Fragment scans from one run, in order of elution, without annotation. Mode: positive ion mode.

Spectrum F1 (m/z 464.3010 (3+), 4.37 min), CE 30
-----
149.0354,80
322.3237,78
345.6568,83
441.9401,100
-----

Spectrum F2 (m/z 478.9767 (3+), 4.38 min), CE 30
-----
177.1133,100
177.7974,58
194.3922,64
263.7088,55
280.4165,61
300.2865,69
346.0455,54
359.8847,66
524.9155,64
-----

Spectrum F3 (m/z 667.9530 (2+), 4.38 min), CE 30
-----
144.1910,54
149.0960,48
166.1575,49
184.1707,100
202.1081,94
385.2734,58
517.8608,67
667.9591,66
765.9533,58
1151.7332,57
-----

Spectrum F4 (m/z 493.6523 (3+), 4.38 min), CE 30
-----
177.1129,100
311.7602,54
333.8801,51
862.3342,52
879.7994,62
-----

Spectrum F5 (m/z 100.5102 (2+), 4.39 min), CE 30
-----
48.7350,8
55.0182,8
59.0605,100
60.0447,12
67.5102,8
70.0128,9
79.0180,48
88.0238,15
92.6444,9
-----

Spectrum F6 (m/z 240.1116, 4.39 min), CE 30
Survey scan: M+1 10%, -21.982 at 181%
-----
53.6061,38
72.1389,33
108.8072,37
240.1131,100
-----

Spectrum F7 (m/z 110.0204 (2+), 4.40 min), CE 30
-----
68.9935,3
77.0013,2
77.9990,43
78.5005,2
86.0067,4
87.0043,100
87.5056,6
88.0044,7
89.5070,51
90.0085,4
96.0096,2
97.5148,2
98.0145,3
98.5123,55
99.0136,5
99.5125,8
107.0198,2
110.0204,42
113.9640,26
118.5280,4
131.9747,16
154.9907,9
-----

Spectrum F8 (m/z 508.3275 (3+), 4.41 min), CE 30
-----
166.8616,53
167.6926,52
177.1134,100
184.1660,52
250.9280,52
698.7152,51
1017.4379,53
-----

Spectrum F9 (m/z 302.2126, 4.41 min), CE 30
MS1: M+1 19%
-----
70.0927,4
73.9383,5
264.7047,5
284.2652,5
302.2127,100
-----

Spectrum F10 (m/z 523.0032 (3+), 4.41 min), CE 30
-----
177.1123,92
247.2624,79
381.5813,89
463.3414,92
869.8250,93
942.3865,96
991.5640,100
-----

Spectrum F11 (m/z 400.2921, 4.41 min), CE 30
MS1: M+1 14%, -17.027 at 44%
-----
59.0494,58
89.0601,100
166.0105,41
-----

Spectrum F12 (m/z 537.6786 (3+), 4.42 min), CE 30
-----
168.8212,66
177.1127,100
216.7515,66
282.0552,66
586.5685,56
870.4702,61
-----

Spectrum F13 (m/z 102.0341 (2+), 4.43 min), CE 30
-----
49.4997,2
56.9650,21
58.5048,9
59.0606,9
60.0448,4
61.0077,2
67.5101,13
68.8695,1
70.0128,37
70.5148,1
76.5156,3
79.0181,100
79.5200,3
81.5209,9
82.0226,1
85.0287,6
88.0234,23
88.5255,1
90.5261,23
91.0282,1
99.5318,5
102.0344,5
-----

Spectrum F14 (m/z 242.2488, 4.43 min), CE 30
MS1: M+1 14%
-----
50.5440,5
51.3060,5
53.8587,4
61.2987,5
109.2757,5
136.1143,5
136.6283,4
231.8944,5
242.2488,100
-----

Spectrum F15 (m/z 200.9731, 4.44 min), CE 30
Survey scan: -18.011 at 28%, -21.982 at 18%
-----
65.0878,72
101.8775,63
114.9720,100
120.0143,83
-----

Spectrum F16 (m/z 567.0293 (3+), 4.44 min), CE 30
-----
177.1120,100
177.6549,71
186.9145,66
189.0720,72
388.1820,64
-----

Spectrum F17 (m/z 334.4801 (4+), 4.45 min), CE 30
-----
143.0949,51
193.1395,100
202.1088,85
230.2965,27
302.1989,57
309.7462,28
729.7280,28
844.1130,31
-----

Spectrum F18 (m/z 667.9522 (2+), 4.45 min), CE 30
-----
166.1602,41
184.1703,100
202.1078,83
284.1873,39
285.1833,34
325.7248,32
334.7291,39
375.7675,69
385.2704,77
476.3204,57
476.8208,31
485.2872,42
517.3590,72
517.8600,34
567.3666,34
585.3776,31
617.9062,33
667.9525,73
768.4658,41
868.5543,66
1151.7365,58
1152.7394,36
-----

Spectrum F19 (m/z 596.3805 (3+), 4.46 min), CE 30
-----
177.1134,100
251.7231,51
824.1566,52
-----

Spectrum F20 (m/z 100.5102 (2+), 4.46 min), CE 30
-----
46.8867,6
51.6101,6
52.3524,6
55.9414,7
56.9648,8
59.0606,100
60.0446,9
69.7382,6
70.0126,13
78.8134,6
79.0182,34
88.0233,9
90.5261,7
139.9405,6
167.3928,6
-----

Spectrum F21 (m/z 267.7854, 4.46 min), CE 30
-----
143.0947,46
193.1393,89
202.1086,100
-----

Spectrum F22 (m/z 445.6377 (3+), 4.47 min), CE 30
-----
142.0511,32
148.9910,29
202.1082,100
203.7301,30
234.1776,51
284.1866,46
284.6866,44
285.1859,40
334.7282,40
467.9256,30
485.2870,34
585.3794,57
-----

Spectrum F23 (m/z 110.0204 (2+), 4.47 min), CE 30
-----
68.9935,3
77.9990,45
78.5003,2
86.0067,4
87.0042,100
87.5054,6
88.0044,7
88.5095,2
89.5070,48
90.0084,4
96.0096,2
97.5147,2
98.0145,3
98.5123,55
99.0137,4
99.5125,7
107.0200,2
110.0204,37
113.9640,26
118.5278,3
131.9747,15
154.9908,8
-----

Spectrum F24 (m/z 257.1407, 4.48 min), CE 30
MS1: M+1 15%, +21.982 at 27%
-----
143.0957,4
202.0978,6
216.1135,16
217.1186,5
257.1404,100
-----

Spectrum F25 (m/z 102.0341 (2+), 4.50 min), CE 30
-----
49.4996,2
56.9650,21
58.5048,8
59.0493,1
59.0606,8
60.0447,2
61.0079,4
67.5102,13
70.0128,36
76.5156,3
79.0181,100
79.5200,5
81.5208,9
85.0288,3
88.0234,26
88.5257,1
90.5261,30
91.0279,2
99.0336,2
99.5315,4
102.0341,6
173.1561,1
-----

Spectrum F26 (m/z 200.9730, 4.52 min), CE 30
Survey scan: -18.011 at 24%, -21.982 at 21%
-----
101.1544,50
109.3564,44
114.9720,100
-----

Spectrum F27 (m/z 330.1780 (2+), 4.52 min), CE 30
-----
81.0702,18
95.0861,9
153.0226,12
154.1596,14
167.1298,8
168.5893,48
170.0486,100
172.0460,11
184.1569,12
195.0443,11
244.5967,63
245.0980,20
245.1652,31
245.5953,25
245.6654,10
254.1698,33
254.6723,8
319.1443,23
321.1731,10
330.1772,13
336.1714,13
490.3091,18
-----

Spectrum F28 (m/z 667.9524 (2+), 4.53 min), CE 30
-----
166.1598,46
184.1702,100
202.1080,79
284.1864,37
285.1834,34
302.1968,41
375.7683,40
385.2707,75
467.3485,32
476.3193,70
476.8228,46
485.2870,61
517.3571,68
517.8597,51
567.3671,33
618.4128,27
667.9534,57
768.4645,41
868.5511,66
869.5578,29
1151.7323,68
1152.7479,42
-----

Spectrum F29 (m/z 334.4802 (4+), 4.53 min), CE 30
-----
143.0953,30
172.3633,21
193.1404,29
202.1090,100
276.5878,24
285.1826,28
302.1988,42
352.4945,30
418.1096,26
1116.9207,31
-----

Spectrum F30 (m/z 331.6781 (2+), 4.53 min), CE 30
-----
81.0702,34
153.0217,17
154.1595,19
167.1295,19
168.5890,39
169.0902,18
169.5875,36
170.0487,100
171.0519,17
172.0456,78
184.1562,19
245.0983,29
245.1656,22
245.5956,96
245.6665,17
246.0959,32
246.1638,34
246.5937,17
254.1708,25
255.1700,18
319.1455,20
321.1411,22
-----

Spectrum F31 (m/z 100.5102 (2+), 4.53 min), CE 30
-----
50.6073,6
59.0606,100
60.0446,12
70.0129,16
79.0180,41
81.5208,10
88.0234,11
90.5262,13
125.1062,7
-----

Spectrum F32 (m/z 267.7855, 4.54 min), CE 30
-----
143.0953,66
193.1392,100
202.1083,94
-----

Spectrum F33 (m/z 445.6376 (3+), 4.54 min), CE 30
-----
202.1090,100
214.1568,36
284.6836,38
334.7276,72
347.8633,35
385.2698,33
423.6559,34
585.3767,65
-----

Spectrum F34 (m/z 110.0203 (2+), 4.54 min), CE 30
-----
68.9935,3
77.0014,2
77.9990,42
78.5005,2
86.0067,4
86.5058,2
87.0043,100
87.5056,5
88.0044,6
89.5070,47
90.0085,4
96.0097,2
97.5147,2
98.0145,2
98.5123,52
99.0137,4
99.5125,7
110.0204,36
113.9640,26
118.5280,3
131.9747,15
154.9908,7
-----

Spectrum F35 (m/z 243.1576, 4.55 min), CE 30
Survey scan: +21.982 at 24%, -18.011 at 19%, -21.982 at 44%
-----
104.0228,14
180.1748,14
226.1809,44
243.1581,100
-----

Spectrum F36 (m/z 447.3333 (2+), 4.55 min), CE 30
-----
140.1437,100
219.3994,14
488.9234,15
-----

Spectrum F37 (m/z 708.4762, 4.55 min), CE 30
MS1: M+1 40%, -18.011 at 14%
-----
78.9078,29
89.0601,100
133.0862,49
619.6312,27
-----

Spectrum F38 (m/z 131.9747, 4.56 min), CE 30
-----
42.0340,4
69.0704,3
86.0967,100
88.0044,23
89.0025,4
97.0098,3
111.0204,10
112.0182,4
-----

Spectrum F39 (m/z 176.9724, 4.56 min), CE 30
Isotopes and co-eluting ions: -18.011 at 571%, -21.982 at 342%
-----
44.7883,81
52.0297,94
55.4820,100
-----

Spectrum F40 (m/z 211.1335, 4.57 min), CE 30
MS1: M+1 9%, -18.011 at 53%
-----
70.0650,36
94.0643,38
105.0708,36
133.1018,100
147.1169,51
151.1123,45
189.2136,41
193.1228,51
211.1350,46
-----

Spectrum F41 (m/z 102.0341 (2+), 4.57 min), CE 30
-----
49.4996,1
56.9650,21
58.5048,6
59.0605,10
60.0447,3
61.0078,4
67.5101,13
70.0128,37
76.5154,2
79.0181,100
79.5200,4
81.5207,10
85.0287,3
88.0234,24
90.5261,28
91.0280,1
99.0338,1
99.5313,7
102.0341,7
111.0400,1
167.5094,1
-----

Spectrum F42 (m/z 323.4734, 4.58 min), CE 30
-----
58.0653,65
59.0496,32
81.0699,47
84.0813,50
102.0918,66
123.1172,100
131.8952,32
202.1083,88
308.2795,25
317.1953,28
-----

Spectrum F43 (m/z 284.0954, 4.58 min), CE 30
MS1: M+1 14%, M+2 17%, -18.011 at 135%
-----
66.9393,30
88.0758,34
243.0685,100
-----

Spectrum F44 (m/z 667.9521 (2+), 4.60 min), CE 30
-----
166.1595,35
184.1698,100
202.1085,72
284.1879,33
285.1835,38
302.1982,35
325.7252,23
334.7305,23
375.7687,53
385.2697,57
476.3204,63
476.8206,49
485.2850,45
517.3560,85
517.8582,40
567.3666,30
667.9502,46
768.4673,33
868.5563,59
869.5554,28
1151.7334,71
1152.7434,34
-----

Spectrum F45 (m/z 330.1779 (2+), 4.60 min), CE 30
-----
81.0702,46
93.2608,26
94.6980,26
101.5551,28
107.2232,28
117.0468,25
124.0901,28
168.5894,70
170.0489,100
188.2310,29
243.9854,25
244.5966,100
245.0984,33
245.1666,45
245.5950,49
308.3679,29
-----

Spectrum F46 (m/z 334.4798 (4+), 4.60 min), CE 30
-----
143.0949,28
193.1396,73
202.1084,100
233.7681,30
285.1853,29
302.1978,32
1002.9105,28
-----

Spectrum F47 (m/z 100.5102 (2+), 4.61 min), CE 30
-----
56.9652,9
59.0606,100
70.0129,12
70.2855,5
79.0181,46
83.3618,6
88.0232,14
90.5262,12
179.5896,6
-----

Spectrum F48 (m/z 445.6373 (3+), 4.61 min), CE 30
-----
202.1079,100
244.5853,48
284.6811,73
334.7290,60
485.2823,82
1245.7136,53
-----

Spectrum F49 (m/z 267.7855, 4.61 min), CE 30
-----
141.2601,46
143.0951,78
193.1390,83
193.4275,54
202.1086,100
-----

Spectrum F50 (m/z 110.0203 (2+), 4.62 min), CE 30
-----
68.9935,4
77.0013,2
77.9990,44
78.5006,2
86.0066,4
87.0043,100
87.5056,5
88.0045,6
89.5070,49
90.0084,3
90.5072,1
96.0096,2
97.5147,2
98.0145,2
98.5123,54
99.0136,4
99.5125,6
110.0204,37
113.9640,26
118.5280,3
131.9746,14
154.9907,7
-----

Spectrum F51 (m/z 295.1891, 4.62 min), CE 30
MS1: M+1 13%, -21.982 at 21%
-----
54.0174,3
144.1812,3
253.8802,3
295.1891,100
-----

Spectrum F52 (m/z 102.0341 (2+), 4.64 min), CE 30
-----
49.4995,2
56.9650,17
58.5047,6
59.0605,10
60.0446,3
61.0077,2
67.5101,11
70.0128,33
70.5146,1
76.5153,3
79.0181,100
79.5197,2
81.5207,10
85.0287,3
88.0234,24
90.5261,27
91.0275,1
99.0335,1
99.5314,7
102.0341,7
111.0394,1
-----

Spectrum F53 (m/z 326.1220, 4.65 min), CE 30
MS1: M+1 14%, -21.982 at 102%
-----
67.9127,19
224.8611,19
294.0965,27
326.1225,100
-----

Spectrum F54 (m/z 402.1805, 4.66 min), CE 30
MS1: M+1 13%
-----
57.0337,54
71.0857,70
175.0606,53
255.0169,100
285.1699,78
-----

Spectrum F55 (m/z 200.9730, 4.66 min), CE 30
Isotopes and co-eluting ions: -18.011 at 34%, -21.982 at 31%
-----
102.0915,100
114.9713,71
149.8459,66
-----

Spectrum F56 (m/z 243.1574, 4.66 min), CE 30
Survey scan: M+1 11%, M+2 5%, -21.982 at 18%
-----
55.2297,7
58.0653,10
102.4527,8
134.8022,6
243.1575,100
-----

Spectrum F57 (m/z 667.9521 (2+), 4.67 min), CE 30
-----
184.1704,96
202.1093,78
298.8499,57
339.4717,55
375.7715,77
385.2711,72
476.3202,100
567.3747,64
768.4742,74
1120.9336,72
1151.7440,74
1152.7384,99
1190.0250,69
-----

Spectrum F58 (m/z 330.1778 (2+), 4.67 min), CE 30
-----
81.0701,19
153.0218,14
154.1597,14
167.1294,10
168.5889,54
169.0906,11
170.0484,100
172.0453,14
184.1565,19
244.5963,95
245.0977,24
245.1650,48
245.5952,35
245.6657,11
254.1706,26
319.1443,28
321.1755,17
321.6735,9
322.1699,10
330.1770,18
336.1698,10
490.3074,18
-----

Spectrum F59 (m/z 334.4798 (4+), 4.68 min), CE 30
-----
193.1404,34
202.1094,51
219.1746,100
302.1975,24
468.5595,17
571.2990,19
-----

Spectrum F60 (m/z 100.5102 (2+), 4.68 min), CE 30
-----
48.1118,6
50.8394,5
56.9651,8
59.0606,100
60.0446,10
69.1803,6
70.0128,14
70.8342,5
73.5676,6
79.0181,32
79.1902,6
81.5210,8
85.4484,5
90.5263,11
106.9360,6
110.9342,5
-----

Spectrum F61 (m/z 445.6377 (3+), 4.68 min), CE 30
-----
145.0897,43
202.1079,74
243.8207,44
334.7294,100
628.4136,50
725.5507,50
1231.8445,49
-----

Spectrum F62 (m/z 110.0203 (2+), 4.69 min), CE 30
-----
68.9935,3
77.9989,44
78.5005,2
86.0066,3
87.0042,100
87.5055,5
88.0044,6
88.5092,2
89.5069,48
90.0084,3
90.5071,2
96.0095,3
97.5146,2
98.0144,2
98.5123,55
99.0136,4
99.5124,7
110.0203,36
113.9640,28
118.5278,3
131.9746,14
154.9907,7
-----

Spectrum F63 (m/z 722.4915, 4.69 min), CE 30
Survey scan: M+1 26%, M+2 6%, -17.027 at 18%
-----
75.8013,15
82.9424,14
89.0600,100
133.0868,44
247.4950,13
-----

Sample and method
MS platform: Thermo Orbitrap Exploris 120
Strain: isolate FR1
Method: positive ion mode
Material: sterilized milk culture
Treatment: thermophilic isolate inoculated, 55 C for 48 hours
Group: thermophile
Sample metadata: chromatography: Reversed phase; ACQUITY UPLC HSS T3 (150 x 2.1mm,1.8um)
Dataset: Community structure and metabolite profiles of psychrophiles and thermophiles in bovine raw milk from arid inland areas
